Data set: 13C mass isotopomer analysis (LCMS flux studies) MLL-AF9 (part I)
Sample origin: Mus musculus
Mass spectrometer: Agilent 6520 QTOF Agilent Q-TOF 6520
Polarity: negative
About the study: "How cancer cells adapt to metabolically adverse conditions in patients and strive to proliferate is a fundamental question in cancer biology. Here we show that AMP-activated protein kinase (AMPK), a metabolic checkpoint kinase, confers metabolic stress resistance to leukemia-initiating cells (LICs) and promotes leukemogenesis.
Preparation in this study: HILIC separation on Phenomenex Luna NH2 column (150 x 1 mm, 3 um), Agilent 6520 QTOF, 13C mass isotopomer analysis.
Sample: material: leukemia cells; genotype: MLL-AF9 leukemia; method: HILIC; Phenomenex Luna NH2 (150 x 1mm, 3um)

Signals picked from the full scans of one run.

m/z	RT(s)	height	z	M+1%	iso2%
429.007	1612	1.8e3	-	-	-
504.274	1612	1.6e3	-	-	-
473.253	1612	1.4e3	-	-	-
709.360	1612	1.3e3	-	-	-
265.147	1613	3.9e3	-	-	-
267.169	1613	3.0e3	-	-	-
517.268	1613	3.0e3	-	-	-
401.194	1613	2.3e3	-	-	-
488.270	1613	2.3e3	-	-	-
303.145	1613	2.2e3	-	-	-
693.347	1613	1.7e3	-	-	-
873.397	1613	1.5e3	-	-	-
713.333	1613	1.2e3	-	-	-
419.202	1613	1.2e3	-	-	-
489.273	1614	3.4e3	-	-	-
353.013	1614	3.3e3	1	32	42
279.231	1614	1.8e3	-	-	-
253.217	1614	1.8e3	-	-	-
515.675	1614	1.5e3	-	-	-
528.277	1614	1.1e3	-	-	-
239.058	1615	4.4e3	1	25	-
241.216	1615	3.5e3	-	-	-
486.248	1615	3.2e3	-	-	-
415.177	1615	2.1e3	-	-	-
403.046	1615	2.1e3	-	-	-
681.336	1615	1.5e3	-	-	-
594.960	1615	1.3e3	-	-	-
477.260	1615	1.2e3	-	-	-
324.068	1615	1.2e3	-	-	-
678.333	1616	1.4e3	-	-	-
374.142	1616	1.3e3	-	-	-
329.091	1617	1.9e3	-	-	-
662.357	1617	1.2e3	-	-	-
472.248	1618	3.0e3	-	-	-
644.958	1618	1.4e3	-	-	-
504.268	1618	1.4e3	-	-	-
490.269	1618	1.2e3	-	-	-
315.114	1618	1.2e3	-	-	-
388.131	1619	2.3e3	-	-	-
306.073	1619	1.7e3	-	-	-
543.283	1619	1.6e3	-	-	-
403.179	1619	1.5e3	-	-	-
328.168	1619	1.4e3	-	-	-
313.905	1619	1.2e3	-	-	-
488.267	1620	2.1e3	-	-	-
143.106	1620	1.9e3	-	-	-
446.227	1620	1.7e3	-	-	-
273.153	1620	1.5e3	-	-	-
504.263	1620	1.3e3	-	-	-
293.176	1621	4.0e3	1	24	-
458.219	1621	1.9e3	-	-	-
431.178	1621	1.5e3	-	-	-
389.121	1621	1.3e3	-	-	-
615.170	1621	1.2e3	-	-	-
183.010	1621	1.1e3	-	-	-
314.904	1622	1.7e3	-	-	-
459.209	1622	1.4e3	-	-	-
544.289	1622	1.3e3	-	-	-
250.157	1622	1.2e3	-	-	-
269.249	1623	2.4e3	-	-	-
288.096	1623	2.4e3	-	-	-
449.035	1623	2.0e3	1	47	-
289.082	1623	1.8e3	-	-	-
329.921	1623	1.7e3	-	-	-
422.108	1623	1.6e3	-	-	-
694.956	1623	1.6e3	-	-	-
500.261	1623	1.5e3	-	-	-
403.186	1623	1.2e3	-	-	-
480.179	1623	1.2e3	-	-	-
331.104	1624	2.6e3	-	-	-
134.894	1624	2.3e3	-	-	-
427.051	1624	1.7e3	-	-	-
397.009	1624	1.6e3	-	-	-
497.284	1624	1.6e3	-	-	-
330.080	1624	1.4e3	-	-	-
299.079	1624	1.2e3	-	-	-
337.204	1624	1.1e3	-	-	-
463.033	1625	3.2e3	1	25	-
307.195	1625	2.0e3	-	-	-
248.045	1625	1.3e3	-	-	-
195.032	1625	1.3e3	-	-	-
599.312	1625	1.2e3	-	-	-
274.051	1626	2.1e3	-	-	-
697.349	1626	1.5e3	-	-	-
421.078	1626	1.5e3	-	-	-
333.111	1626	1.2e3	-	-	-
269.246	1627	2.7e3	-	-	-
372.133	1627	1.6e3	-	-	-
358.156	1627	1.4e3	-	-	-
620.292	1627	1.3e3	-	-	-
174.959	1628	1.3e3	-	-	-
599.092	1630	1.4e3	-	-	-
513.068	1631	2.8e3	1	47	-
597.096	1631	2.6e3	-	-	-
458.224	1631	2.0e3	-	-	-
587.106	1632	3.2e3	1	43	-
635.339	1632	1.4e3	-	-	-
497.061	1632	1.2e3	-	-	-
349.085	1633	2.5e3	-	-	-
559.175	1633	1.5e3	1	52	67
